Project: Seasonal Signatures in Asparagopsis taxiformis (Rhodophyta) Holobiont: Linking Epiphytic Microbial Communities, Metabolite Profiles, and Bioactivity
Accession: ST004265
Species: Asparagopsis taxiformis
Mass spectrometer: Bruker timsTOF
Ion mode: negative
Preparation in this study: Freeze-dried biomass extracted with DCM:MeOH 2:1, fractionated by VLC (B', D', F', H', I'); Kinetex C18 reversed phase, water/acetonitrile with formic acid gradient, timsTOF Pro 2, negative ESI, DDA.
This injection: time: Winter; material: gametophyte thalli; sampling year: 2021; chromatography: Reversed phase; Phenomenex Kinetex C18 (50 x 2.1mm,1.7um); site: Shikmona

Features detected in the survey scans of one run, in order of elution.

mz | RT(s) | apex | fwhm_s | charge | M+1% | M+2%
393.2648 | 486 | 8.5e3 | 14 | 1 | 26 | -
250.1452 | 486 | 7.1e3 | 6 | - | - | -
327.2908 | 488 | 1.3e4 | 7 | 1 | 25 | -
489.2754 | 491 | 4.7e3 | 7 | - | - | -
409.2637 | 492 | 1.6e4 | 7 | 1 | 28 | -
403.2888 | 492 | 6.4e3 | 11 | 1 | 35 | -
489.1819 | 493 | 5.3e3 | 9 | 1 | 28 | -
253.2175 | 494 | 8.2e5 | 9 | 1 | 18 | -
437.2582 | 494 | 1.4e4 | 7 | - | - | -
666.0599 | 494 | 9.2e3 | 7 | 1 | 54 | -
269.2852 | 494 | 8.3e3 | 5 | - | - | -
329.2125 | 494 | 7.1e3 | 6 | - | - | -
431.3021 | 494 | 4.6e3 | 6 | - | - | -
205.1599 | 496 | 2.3e5 | 8 | 1 | 16 | 1
453.2886 | 496 | 9.1e3 | 5 | - | - | -
311.2595 | 496 | 5.6e3 | 12 | - | - | -
349.2422 | 498 | 9.6e4 | 6 | 1 | 20 | 5
281.2489 | 498 | 1.9e4 | 14 | 1 | 20 | -
497.3154 | 499 | 6.1e3 | 5 | - | - | -
545.2522 | 499 | 4.8e3 | 6 | - | - | -
291.1969 | 502 | 1.9e4 | 6 | - | - | -
435.2763 | 502 | 9.4e3 | 7 | - | - | -
303.2327 | 506 | 3.4e4 | 8 | 1 | 24 | -
241.2173 | 509 | 3.4e5 | 8 | 1 | 17 | 2
353.3063 | 511 | 3.6e4 | 7 | 1 | 27 | -
414.9059 | 511 | 6.3e3 | 9 | - | - | -
279.2330 | 513 | 7.0e5 | 8 | 1 | 20 | 2
463.2883 | 513 | 1.6e4 | 6 | 1 | 30 | -
393.2678 | 513 | 1.5e4 | 6 | 1 | 26 | -
609.5274 | 513 | 5.0e3 | 6 | - | - | -
433.3320 | 514 | 1.0e4 | 9 | 1 | 34 | -
477.3043 | 514 | 8.2e3 | 6 | - | - | -
341.3062 | 514 | 6.3e3 | 7 | - | - | -
329.2128 | 517 | 5.9e3 | 8 | - | - | -
301.2173 | 518 | 2.9e5 | 17 | 1 | 21 | 3
329.2485 | 518 | 2.0e4 | 8 | 1 | 21 | -
385.3068 | 518 | 1.2e4 | 6 | - | - | -
399.3227 | 518 | 9.7e3 | 6 | - | - | -
339.3016 | 518 | 8.9e3 | 6 | - | - | -
437.2936 | 522 | 1.4e4 | 7 | - | - | -
439.3063 | 522 | 1.2e4 | 12 | 1 | 26 | -
471.3332 | 522 | 6.5e3 | 7 | - | - | -
267.2332 | 524 | 8.2e4 | 13 | 1 | 18 | -
477.3043 | 524 | 5.5e4 | 7 | 1 | 31 | -
683.4379 | 524 | 1.2e4 | 7 | 1 | 42 | -
465.3046 | 526 | 6.0e4 | 7 | 1 | 29 | -
367.2857 | 526 | 2.9e4 | 7 | 1 | 25 | -
669.4583 | 526 | 2.3e4 | 7 | 1 | 43 | -
351.2909 | 526 | 1.9e4 | 9 | 1 | 24 | -
306.1996 | 526 | 1.7e4 | 39 | - | - | -
412.3435 | 526 | 1.5e4 | 7 | - | - | -
352.3223 | 526 | 1.4e4 | 7 | - | - | -
481.3215 | 526 | 8.2e3 | 6 | - | - | -
307.1954 | 526 | 6.6e3 | 41 | - | - | -
655.4438 | 526 | 5.5e3 | 7 | - | - | -
351.2031 | 526 | 5.3e3 | 29 | 1 | 30 | -
341.2701 | 528 | 4.8e3 | 9 | - | - | -
525.3449 | 530 | 5.8e3 | 13 | 1 | 36 | -
428.3382 | 530 | 5.6e3 | 11 | 1 | 33 | -
350.3066 | 530 | 5.3e3 | 13 | - | - | -
637.4321 | 530 | 5.2e3 | 11 | 1 | 46 | -
305.2490 | 531 | 5.0e4 | 9 | 1 | 23 | -
447.3480 | 531 | 2.9e4 | 7 | 1 | 30 | -
413.2912 | 531 | 1.5e4 | 9 | 1 | 22 | -
233.1913 | 531 | 1.4e4 | 6 | - | - | -
477.2817 | 531 | 9.4e3 | 7 | - | - | -
467.2317 | 531 | 4.6e3 | 81 | 1 | 35 | 32
701.4118 | 533 | 8.5e3 | 7 | - | - | -
479.3199 | 535 | 3.0e4 | 7 | 1 | 33 | -
635.4168 | 535 | 6.1e3 | 9 | - | - | -
715.4274 | 535 | 4.8e3 | 7 | - | - | -
255.2332 | 537 | 1.3e7 | 7 | 1 | 17 | 2
585.5285 | 537 | 1.1e5 | 9 | 1 | 43 | 12
255.7123 | 537 | 2.4e4 | 6 | - | - | -
255.4699 | 537 | 1.9e4 | 7 | - | - | -
377.3056 | 537 | 1.7e4 | 7 | 1 | 23 | -
561.4378 | 537 | 1.7e4 | 9 | 1 | 47 | 15
255.6887 | 537 | 1.6e4 | 6 | - | - | -
255.7019 | 537 | 1.6e4 | 6 | - | - | -
236.9163 | 537 | 1.4e4 | 36 | - | - | -
729.6253 | 537 | 1.3e4 | 9 | 1 | 57 | -
323.2208 | 537 | 1.2e4 | 9 | - | - | -
663.5049 | 537 | 1.1e4 | 7 | 1 | 47 | -
337.2365 | 537 | 1.1e4 | 7 | - | - | -
255.6107 | 537 | 1.0e4 | 6 | - | - | -
255.6218 | 537 | 9.8e3 | 6 | - | - | -
255.6399 | 537 | 9.7e3 | 7 | 3 | 69 | -
255.8133 | 537 | 7.8e3 | 6 | - | - | -
255.7746 | 537 | 7.3e3 | 6 | - | - | -
295.2262 | 537 | 6.7e3 | 7 | - | - | -
256.1390 | 537 | 6.3e3 | 6 | - | - | -
345.0722 | 537 | 6.1e3 | 9 | - | - | -
313.1920 | 537 | 6.1e3 | 7 | - | - | -
621.4045 | 537 | 6.0e3 | 9 | - | - | -
238.9124 | 537 | 6.0e3 | 11 | - | - | -
355.2128 | 537 | 5.8e3 | 9 | - | - | -
489.3431 | 537 | 5.6e3 | 9 | - | - | -
785.4512 | 539 | 8.2e4 | 7 | 1 | 46 | 16
491.3201 | 539 | 3.9e4 | 7 | 1 | 34 | 10
485.3482 | 539 | 1.2e4 | 9 | 1 | 33 | -
313.2386 | 539 | 8.6e3 | 7 | - | - | -
743.4592 | 539 | 8.4e3 | 6 | - | - | -
455.3375 | 539 | 6.8e3 | 7 | - | - | -
355.3221 | 541 | 3.0e5 | 9 | 1 | 24 | 4
549.3832 | 541 | 1.1e4 | 9 | 1 | 34 | -
855.4928 | 542 | 1.1e4 | 28 | 1 | 54 | 23
493.3354 | 544 | 3.7e4 | 6 | 1 | 31 | -
761.4510 | 544 | 7.6e3 | 9 | - | - | -
303.2330 | 546 | 7.3e5 | 9 | 1 | 23 | -
633.5280 | 546 | 2.1e4 | 9 | 1 | 44 | 14
477.3585 | 546 | 1.3e4 | 7 | - | - | -
811.4664 | 546 | 9.6e3 | 11 | 1 | 46 | 18
465.3406 | 546 | 6.4e3 | 11 | 1 | 37 | -
437.3095 | 546 | 5.1e3 | 9 | - | - | -
651.4472 | 548 | 4.6e4 | 9 | 1 | 42 | -
637.4314 | 548 | 1.3e4 | 9 | 1 | 38 | -
585.4872 | 548 | 7.7e3 | 7 | - | - | -
331.2643 | 548 | 6.8e3 | 9 | - | - | -
663.4510 | 548 | 6.4e3 | 13 | 1 | 45 | -
591.2008 | 548 | 5.0e3 | 50 | 1 | 31 | 73
469.3317 | 548 | 4.8e3 | 7 | - | - | -
281.2487 | 550 | 5.3e6 | 9 | 1 | 20 | 2
655.4211 | 550 | 8.2e4 | 7 | - | - | -
611.5434 | 550 | 5.9e4 | 13 | 1 | 44 | 12
691.3975 | 550 | 2.6e4 | 7 | - | - | -
755.6399 | 550 | 8.6e3 | 11 | 1 | 59 | -
657.4283 | 550 | 8.4e3 | 6 | - | - | -
349.2363 | 550 | 7.4e3 | 13 | - | - | -
587.4533 | 550 | 6.7e3 | 11 | 1 | 50 | -
689.5207 | 550 | 6.4e3 | 13 | 1 | 55 | 24
281.4906 | 550 | 5.7e3 | 7 | - | - | -
623.3584 | 550 | 5.4e3 | 7 | - | - | -
281.5105 | 550 | 5.0e3 | 7 | - | - | -
363.2516 | 550 | 4.6e3 | 11 | - | - | -
461.3633 | 552 | 9.2e4 | 9 | 1 | 30 | 6
563.3980 | 552 | 1.5e4 | 11 | 1 | 39 | -
649.4319 | 554 | 4.8e4 | 6 | 1 | 43 | -
635.4168 | 554 | 1.5e4 | 8 | - | - | -
787.4684 | 554 | 1.3e4 | 9 | 1 | 42 | -
625.3874 | 554 | 6.7e3 | 6 | - | - | -
604.4610 | 554 | 5.0e3 | 8 | - | - | -
737.4516 | 556 | 1.2e5 | 6 | 1 | 41 | 13
499.3642 | 556 | 2.6e4 | 8 | 1 | 34 | -
695.3124 | 556 | 2.1e4 | 6 | 1 | 41 | -
869.5092 | 556 | 9.8e3 | 11 | 1 | 43 | -
479.3570 | 557 | 6.3e3 | 11 | - | - | -
575.3994 | 557 | 4.7e3 | 6 | - | - | -
415.3067 | 559 | 1.8e5 | 8 | 1 | 26 | 4
763.4672 | 559 | 9.7e4 | 6 | 1 | 43 | 15
443.2421 | 559 | 5.6e4 | 68 | 1 | 32 | 45
401.2912 | 559 | 4.2e4 | 8 | 1 | 25 | -
637.5420 | 559 | 1.1e4 | 8 | 1 | 47 | -
391.2623 | 559 | 9.8e3 | 8 | - | - | -
399.3233 | 559 | 9.1e3 | 6 | - | - | -
307.2647 | 561 | 4.8e4 | 11 | 1 | 23 | -
467.2868 | 561 | 3.5e4 | 56 | 1 | 33 | 13
654.4775 | 561 | 2.2e4 | 6 | - | - | -
813.4827 | 561 | 1.3e4 | 8 | 1 | 53 | 19
616.4261 | 561 | 6.0e3 | 8 | - | - | -
407.2655 | 563 | 1.1e5 | 65 | 1 | 28 | -
413.3389 | 563 | 2.8e4 | 8 | 1 | 25 | -
427.3543 | 563 | 2.0e4 | 8 | - | - | -
577.4144 | 563 | 7.8e3 | 13 | 1 | 38 | -
845.3923 | 563 | 4.5e3 | 9 | - | - | -
392.3153 | 563 | 4.5e3 | 21 | - | - | -
269.2489 | 565 | 8.8e5 | 9 | 1 | 19 | 2
691.4828 | 565 | 3.1e4 | 13 | 1 | 42 | 16
789.4825 | 565 | 2.0e4 | 8 | 1 | 44 | 19
589.4146 | 565 | 1.5e4 | 9 | 1 | 31 | -
599.5442 | 567 | 1.6e4 | 9 | 1 | 41 | 15
751.4678 | 567 | 8.9e3 | 6 | - | - | -
317.2490 | 567 | 8.3e3 | 13 | 1 | 27 | -
596.4361 | 567 | 7.8e3 | 8 | - | - | -
843.4931 | 567 | 7.4e3 | 13 | 1 | 42 | -
607.4217 | 567 | 5.3e3 | 9 | - | - | -
839.4982 | 569 | 3.0e5 | 8 | 1 | 48 | 17
658.2778 | 569 | 2.2e4 | 13 | 1 | 33 | -
672.2934 | 569 | 1.5e4 | 13 | 1 | 32 | -
667.4433 | 569 | 1.0e4 | 8 | - | - | -
369.3375 | 569 | 8.5e3 | 8 | - | - | -
700.5190 | 569 | 5.7e3 | 13 | 1 | 48 | -
653.4283 | 569 | 4.8e3 | 17 | - | - | -
305.2492 | 571 | 5.3e4 | 9 | 1 | 23 | -
453.2710 | 571 | 2.5e4 | 36 | 1 | 34 | -
715.4581 | 571 | 1.2e4 | 11 | 1 | 52 | 27
611.4322 | 571 | 5.2e3 | 9 | - | - | -
242.1766 | 573 | 1.7e4 | 13 | - | - | -
513.3794 | 573 | 1.2e4 | 8 | 1 | 38 | -
157.1235 | 573 | 9.2e3 | 15 | - | - | -
711.4903 | 573 | 8.2e3 | 6 | - | - | -
598.4506 | 573 | 7.6e3 | 8 | - | - | -
815.5011 | 573 | 5.7e3 | 9 | 1 | 50 | -
591.4301 | 574 | 1.8e4 | 9 | 1 | 30 | -
667.4642 | 574 | 9.7e3 | 6 | - | - | -
1001.3710 | 574 | 8.2e3 | 9 | 1 | 55 | 49
381.3738 | 574 | 4.6e3 | 28 | - | - | -
765.4830 | 578 | 8.6e5 | 7 | 1 | 43 | 14
603.4303 | 578 | 7.4e3 | 9 | 1 | 39 | -
395.3170 | 578 | 4.8e3 | 9 | - | - | -
567.3907 | 580 | 9.6e3 | 11 | 1 | 35 | -
